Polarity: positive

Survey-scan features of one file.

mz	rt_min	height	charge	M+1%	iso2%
127.049	1.09	8.1e3	-	-	-
189.007	1.11	5.9e3	-	-	-
139.987	1.11	3.7e3	-	-	-
375.224	1.12	7.6e3	1	20	-
271.154	1.12	6.7e3	2	35	-
255.945	1.13	7.4e3	-	-	-
195.962	1.15	5.8e3	-	-	-
165.048	1.15	4.2e3	-	-	-
265.083	1.15	9.8e3	-	-	-
141.958	1.16	1.7e4	-	-	-
265.086	1.16	1.0e4	-	-	-
311.122	1.16	7.4e3	1	16	-
258.133	1.17	3.3e3	-	-	-
485.197	1.18	5.9e3	1	19	-
251.061	1.18	8.4e3	1	13	-
280.092	1.19	6.5e3	1	13	-
154.990	1.20	7.0e3	-	-	-
278.122	1.20	6.6e3	-	-	-
163.059	1.20	3.4e3	-	-	-
112.978	1.20	4.3e3	-	-	-
130.967	1.22	9.0e3	-	-	-
255.945	1.22	8.9e3	1	13	-
257.979	1.23	1.1e4	-	-	-
158.027	1.24	2.2e4	-	-	-
159.968	1.24	1.3e4	-	-	-
215.092	1.24	6.9e3	-	-	-
257.069	1.25	4.0e3	-	-	-
239.969	1.25	3.3e3	1	27	-
258.133	1.25	3.2e3	-	-	-
268.103	1.26	5.4e3	1	11	-
239.962	1.26	3.5e3	-	-	-
223.032	1.28	6.6e3	2	21	-
173.001	1.28	4.0e3	-	-	-
370.051	1.28	3.8e3	-	-	-
445.054	1.28	3.8e3	1	14	-
258.130	1.28	3.6e3	-	-	-
136.062	1.28	1.4e4	-	-	-
223.029	1.28	7.2e3	2	19	-
455.090	1.29	4.0e3	1	20	16
221.093	1.29	4.3e3	-	-	-
158.962	1.32	4.4e3	-	-	-
239.969	1.33	3.6e3	-	-	-
289.927	1.34	5.5e3	-	-	-
272.933	1.34	3.9e3	-	-	-
316.052	1.34	3.7e3	-	-	-
316.686	1.34	3.2e3	-	-	-
257.979	1.35	1.1e4	-	-	-
226.154	1.35	5.7e3	-	-	-
204.045	1.36	3.5e3	-	-	-
184.002	1.36	3.2e3	-	-	-
290.944	1.37	1.0e4	-	-	-
195.961	1.37	5.1e3	-	-	-
202.013	1.37	4.2e3	-	-	-
236.070	1.37	1.7e4	-	-	-
160.987	1.37	1.5e4	-	-	-
274.965	1.37	4.5e3	-	-	-
255.000	1.37	4.2e3	-	-	-
298.043	1.38	4.8e3	-	-	-
231.907	1.38	3.6e3	-	-	-
110.008	1.39	1.6e4	1	16	-
232.927	1.39	6.7e3	-	-	-
272.936	1.39	4.1e3	-	-	-
239.101	1.39	3.9e3	1	12	-
220.023	1.40	1.1e4	-	-	-
255.942	1.40	9.2e3	-	-	-
357.077	1.40	3.2e3	-	-	-
291.963	1.40	3.5e3	-	-	-
236.073	1.41	1.8e4	-	-	-
257.975	1.41	1.1e4	-	-	-
273.955	1.41	2.4e4	-	-	-
285.701	1.41	4.0e3	-	-	-
322.054	1.44	1.1e4	-	-	-
368.052	1.46	1.1e4	-	-	-
370.029	1.47	8.3e3	-	-	-
636.131	1.47	7.1e3	1	36	-
653.121	1.47	5.6e3	-	-	-
135.030	1.48	1.7e4	-	-	-
222.040	1.48	1.6e4	-	-	-
563.649	1.48	1.4e4	2	42	-
237.989	1.48	8.4e3	-	-	-
216.017	1.48	7.0e3	-	-	-
430.106	1.48	6.7e3	2	28	-
437.112	1.48	3.4e3	2	45	-
471.583	1.48	3.3e3	-	-	-
559.580	1.48	2.3e4	-	-	-
137.320	1.48	2.1e4	-	-	-
429.606	1.48	1.8e4	2	40	-
269.086	1.48	1.8e4	1	11	-
110.034	1.48	1.6e4	-	-	-
673.083	1.48	1.2e4	1	26	13
156.019	1.48	1.1e4	2	14	-
337.064	1.48	1.0e4	-	-	-
311.032	1.48	7.9e3	-	-	-
356.081	1.48	7.8e3	2	27	-
369.012	1.48	7.6e3	-	-	-
396.099	1.48	7.5e3	1	28	16
843.196	1.48	6.7e3	1	37	-
414.110	1.48	6.7e3	2	50	-
598.118	1.48	6.4e3	2	64	-
288.062	1.48	6.4e3	2	21	-
605.143	1.48	6.1e3	-	-	-
543.178	1.48	5.4e3	1	21	-
716.660	1.48	4.7e3	2	77	-
239.009	1.48	4.3e3	-	-	-
490.060	1.48	4.0e3	2	66	-
159.027	1.49	2.3e4	-	-	-
193.003	1.49	1.8e4	1	6	-
154.022	1.49	1.2e4	-	-	-
205.021	1.49	1.0e4	1	21	-
337.060	1.49	9.5e3	1	26	29
709.157	1.49	8.3e3	2	60	-
464.079	1.49	8.2e3	1	18	10
357.036	1.49	7.7e3	-	-	-
216.020	1.49	6.3e3	-	-	-
559.701	1.49	5.6e3	1	19	-
291.377	1.49	5.0e3	-	-	-
355.072	1.49	4.2e3	-	-	-
537.167	1.49	4.2e3	1	23	-
317.580	1.49	3.9e3	2	28	-
624.104	1.49	3.9e3	2	66	-
606.612	1.49	3.7e3	-	-	-
405.009	1.49	3.3e3	-	-	-
229.155	1.49	9.7e3	1	14	-
482.999	1.50	1.2e4	1	18	-
413.087	1.50	6.2e3	-	-	-
183.540	1.50	5.0e3	-	-	-
485.030	1.50	3.3e3	1	27	-
429.067	1.50	1.4e4	-	-	-
501.007	1.50	3.3e3	-	-	-
388.041	1.51	6.6e3	1	15	-
499.985	1.51	3.9e3	-	-	-
88.953	1.52	2.1e4	-	-	-
198.941	1.52	1.1e4	-	-	-
77.039	1.52	1.1e4	-	-	-
163.027	1.52	8.8e3	-	-	-
280.101	1.52	8.8e3	-	-	-
88.024	1.52	8.7e3	-	-	-
151.035	1.52	6.2e3	-	-	-
382.074	1.52	6.0e3	-	-	-
601.096	1.52	5.4e3	-	-	-
100.111	1.52	4.5e3	-	-	-
576.164	1.52	3.7e3	-	-	-
146.029	1.52	3.7e3	-	-	-
258.133	1.54	3.9e3	-	-	-
255.000	1.56	3.9e3	-	-	-
239.969	1.58	3.8e3	-	-	-
364.066	1.58	3.3e3	1	14	-
272.936	1.58	3.9e3	-	-	-
130.017	1.59	4.3e3	-	-	-
257.975	1.60	1.1e4	-	-	-
173.001	1.60	3.5e3	-	-	-
110.009	1.61	1.5e4	-	-	-
291.964	1.61	3.3e3	-	-	-
165.046	1.62	3.2e3	2	24	-
231.907	1.63	3.9e3	-	-	-
357.078	1.63	3.3e3	1	18	-
298.043	1.64	4.8e3	-	-	-
272.933	1.66	4.1e3	-	-	-
236.070	1.66	1.6e4	-	-	-
231.910	1.66	3.8e3	-	-	-
236.073	1.67	1.6e4	-	-	-
173.078	1.67	1.4e4	-	-	-
290.944	1.67	1.1e4	-	-	-
147.989	1.68	3.4e3	-	-	-
165.046	1.68	3.3e3	-	-	-
274.965	1.69	4.7e3	-	-	-
338.948	1.69	3.6e3	-	-	-
187.056	1.70	1.3e4	1	19	17
272.933	1.70	4.0e3	-	-	-
290.086	1.70	2.1e4	-	-	-
306.060	1.70	1.3e4	-	-	-
257.979	1.70	1.2e4	-	-	-
308.957	1.70	3.4e3	-	-	-
289.927	1.71	5.2e3	-	-	-
108.536	1.71	5.2e3	-	-	-
220.023	1.71	1.2e4	-	-	-
162.008	1.71	6.0e3	-	-	-
239.969	1.71	3.6e3	-	-	-
203.034	1.72	2.0e4	-	-	-
160.987	1.72	1.5e4	-	-	-
255.000	1.72	4.7e3	-	-	-
79.018	1.73	1.2e4	-	-	-
254.997	1.74	4.2e3	-	-	-
118.122	1.74	9.3e3	-	-	-
145.001	1.74	4.9e3	-	-	-
204.045	1.74	3.9e3	-	-	-
185.559	1.74	3.7e3	-	-	-
250.080	1.75	4.0e3	-	-	-
334.027	1.76	1.6e4	2	23	-
667.043	1.76	5.6e3	1	22	7
518.057	1.76	4.6e3	1	17	-
112.050	1.76	1.4e4	-	-	-
629.100	1.76	1.2e4	1	19	-
382.520	1.76	5.2e3	2	34	-
315.055	1.76	3.2e3	-	-	-
293.072	1.77	4.2e3	1	15	-
134.118	1.77	1.8e4	1	8	-
543.158	1.77	6.8e3	-	-	-
292.052	1.77	4.3e3	-	-	-
337.045	1.77	3.9e3	1	16	-
159.027	1.78	2.1e4	-	-	-
262.166	1.78	1.4e4	1	15	-
175.003	1.78	3.2e3	-	-	-
328.141	1.79	1.4e4	2	30	-
617.325	1.79	5.2e3	1	30	-
429.245	1.79	4.6e3	1	28	-
309.168	1.79	1.7e4	2	31	-
656.345	1.79	9.6e3	1	31	-
300.160	1.79	4.5e3	2	41	-
231.910	1.79	3.3e3	-	-	-
350.659	1.80	1.1e4	2	32	-
920.278	1.80	4.6e3	2	72	-
239.966	1.80	3.7e3	-	-	-
339.667	1.80	3.3e3	2	47	-
630.084	1.81	2.0e4	-	-	-
362.086	1.81	1.1e4	-	-	-
668.031	1.81	8.0e3	-	-	-
136.062	1.81	6.3e3	-	-	-
291.070	1.82	1.7e4	-	-	-
294.045	1.82	8.0e3	2	27	-
412.256	1.82	6.9e3	1	26	-
549.136	1.82	6.5e3	1	25	-
285.667	1.82	6.2e3	-	-	-
469.104	1.82	4.7e3	-	-	-
570.324	1.82	4.7e3	-	-	-
304.641	1.82	3.4e3	2	32	-
297.108	1.82	2.1e4	-	-	-
385.224	1.82	1.5e4	2	38	-
396.216	1.82	4.9e3	2	41	-
246.206	1.83	1.1e4	-	-	-
146.060	1.84	1.4e4	-	-	-
209.092	1.84	1.4e4	1	9	-
594.299	1.84	5.7e3	-	-	-
174.053	1.84	5.3e3	-	-	-
184.003	1.84	3.9e3	-	-	-
255.945	1.85	9.7e3	-	-	-
167.012	1.85	7.8e3	-	-	-
202.013	1.85	4.6e3	-	-	-
340.079	1.85	3.5e3	-	-	-
603.263	1.85	2.1e4	-	-	-
321.107	1.85	1.3e4	2	26	-
185.022	1.85	9.9e3	-	-	-
70.012	1.85	4.5e3	-	-	-
444.208	1.85	4.2e3	-	-	-
351.164	1.86	1.1e4	2	30	-
486.548	1.86	5.7e3	-	-	-
467.574	1.86	6.0e3	-	-	-
271.670	1.86	5.3e3	-	-	-
350.721	1.86	3.9e3	-	-	-
588.260	1.86	3.2e3	-	-	-
334.520	1.87	1.7e4	-	-	-
652.061	1.87	1.4e4	-	-	-
280.674	1.87	1.0e4	2	31	-
383.010	1.87	7.8e3	-	-	-
345.224	1.87	6.7e3	1	20	-
675.088	1.87	6.0e3	-	-	-
268.103	1.87	4.6e3	-	-	-
571.314	1.87	4.5e3	2	66	-
374.011	1.87	4.1e3	-	-	-
671.556	1.87	3.3e3	-	-	-
136.062	1.87	2.5e4	-	-	-
560.341	1.87	1.9e4	1	23	-
278.071	1.87	1.5e4	2	19	-
691.059	1.87	1.4e4	-	-	-
338.048	1.87	1.3e4	2	29	-
582.320	1.87	1.2e4	1	20	-
388.010	1.87	1.1e4	2	29	-
375.551	1.87	8.8e3	2	28	-
330.060	1.87	7.9e3	-	-	-
355.539	1.87	7.9e3	-	-	-
324.059	1.87	6.4e3	-	-	-
499.289	1.87	6.2e3	1	29	-
660.572	1.87	6.2e3	2	45	-
367.562	1.87	6.1e3	2	37	-
442.588	1.87	4.4e3	3	70	-
380.019	1.87	4.1e3	2	30	-
396.506	1.87	3.3e3	-	-	-
556.004	1.88	1.2e4	-	-	-
413.204	1.88	7.6e3	-	-	-
397.016	1.88	7.2e3	-	-	-
420.080	1.88	5.5e3	-	-	-
574.128	1.88	5.1e3	1	28	-
347.048	1.88	4.8e3	2	35	-
699.059	1.88	3.4e3	-	-	-
511.298	1.88	3.3e3	-	-	-
574.014	1.88	3.2e3	-	-	-
335.056	1.88	1.2e4	-	-	-
518.056	1.88	9.1e3	1	19	-
294.536	1.88	8.0e3	-	-	-
363.034	1.88	6.0e3	-	-	-
323.038	1.88	4.3e3	-	-	-
405.011	1.88	4.2e3	2	76	-
551.117	1.88	4.2e3	-	-	-
490.568	1.88	3.8e3	-	-	-
307.063	1.89	2.2e4	1	13	-
284.161	1.89	7.5e3	-	-	-
517.527	1.89	5.8e3	1	25	-
455.543	1.89	3.3e3	2	52	-
498.555	1.89	1.8e4	2	46	-
707.050	1.89	1.2e4	1	21	11
958.145	1.89	4.6e3	1	54	-
487.578	1.89	4.3e3	2	58	-
493.292	1.89	3.8e3	2	43	-
506.551	1.89	3.3e3	-	-	-
263.071	1.90	2.0e4	-	-	-
272.021	1.90	3.9e3	-	-	-
302.001	1.90	1.2e4	1	11	-
188.068	1.90	1.1e4	1	10	-
234.059	1.90	1.1e4	1	22	29
333.992	1.90	1.1e4	-	-	-
254.161	1.90	9.0e3	-	-	-
245.061	1.90	8.8e3	-	-	-
935.123	1.90	7.0e3	1	30	-
692.048	1.90	6.8e3	-	-	-
487.038	1.90	5.6e3	-	-	-
486.285	1.90	5.3e3	2	51	-
428.287	1.90	4.9e3	1	27	-
233.552	1.90	4.8e3	-	-	-
468.072	1.90	4.6e3	-	-	-
973.071	1.90	4.0e3	1	34	-
266.010	1.90	3.7e3	-	-	-
375.223	1.90	3.4e3	-	-	-
556.170	1.90	3.3e3	-	-	-
119.073	1.91	2.5e4	-	-	-
572.138	1.91	2.3e4	-	-	-
267.029	1.91	1.5e4	1	9	-
131.049	1.91	1.5e4	-	-	-
93.070	1.91	1.4e4	1	9	-
534.192	1.91	1.4e4	1	27	-
77.039	1.91	1.3e4	-	-	-
204.033	1.91	1.3e4	-	-	-
120.879	1.91	1.2e4	-	-	-
234.062	1.91	1.1e4	1	22	29
453.065	1.91	9.2e3	1	19	-
117.057	1.91	8.2e3	-	-	-
391.093	1.91	8.2e3	1	15	-
286.574	1.91	7.5e3	-	-	-
388.085	1.91	7.0e3	-	-	-
467.077	1.91	5.7e3	-	-	-
385.083	1.91	5.1e3	-	-	-
518.212	1.91	4.3e3	1	41	-
210.051	1.91	4.2e3	-	-	-
352.000	1.91	3.5e3	-	-	-
380.098	1.91	3.4e3	2	49	-
470.623	1.91	3.2e3	-	-	-
105.067	1.91	3.2e3	-	-	-
247.128	1.91	8.0e3	-	-	-
107.048	1.91	3.2e3	-	-	-
339.064	1.91	3.2e3	-	-	-
279.096	1.92	8.0e3	1	17	-
588.063	1.92	6.1e3	-	-	-
491.586	1.92	4.8e3	2	37	-
488.283	1.92	4.3e3	-	-	-
466.569	1.92	3.8e3	-	-	-
580.605	1.92	3.2e3	-	-	-
439.596	1.92	1.6e4	-	-	-
458.570	1.92	9.1e3	-	-	-
279.092	1.92	8.5e3	1	16	-
629.134	1.92	7.1e3	-	-	-
592.610	1.92	6.0e3	-	-	-
855.157	1.92	3.7e3	-	-	-
388.588	1.92	3.6e3	-	-	-
450.584	1.92	3.2e3	-	-	-
112.050	1.93	2.3e4	-	-	-
314.047	1.93	1.2e4	2	24	-
476.037	1.93	8.6e3	-	-	-
447.057	1.93	6.2e3	-	-	-
595.125	1.93	4.7e3	-	-	-
627.355	1.93	4.4e3	-	-	-
611.583	1.93	3.9e3	2	113	-
428.085	1.93	3.6e3	2	43	-
323.053	1.93	3.4e3	-	-	-
314.181	1.93	3.2e3	-	-	-
462.100	1.93	2.0e4	-	-	-
414.270	1.93	1.4e4	1	19	-
287.076	1.93	7.4e3	-	-	-
315.054	1.93	7.1e3	2	22	-
611.095	1.93	6.1e3	-	-	-
438.088	1.93	4.5e3	-	-	-
657.396	1.93	4.1e3	2	79	-
436.252	1.93	3.5e3	-	-	-
348.067	1.93	3.3e3	-	-	-
357.248	1.94	2.2e4	1	16	-
440.090	1.94	1.6e4	2	35	-
459.066	1.94	9.9e3	-	-	-
479.289	1.94	8.4e3	2	49	-
207.640	1.94	6.7e3	2	26	-
438.603	1.94	6.3e3	3	74	-
485.081	1.94	5.6e3	-	-	-
879.166	1.94	5.0e3	-	-	-
343.233	1.94	4.7e3	-	-	-
329.455	1.94	4.5e3	-	-	-
490.282	1.94	4.1e3	2	49	-
244.165	1.94	1.8e4	-	-	-
472.282	1.94	1.3e4	2	49	-
468.067	1.94	6.2e3	2	37	-
329.206	1.94	6.1e3	2	30	-
179.129	1.94	5.4e3	-	-	-
600.605	1.94	4.2e3	2	38	-
600.069	1.94	4.0e3	-	-	-
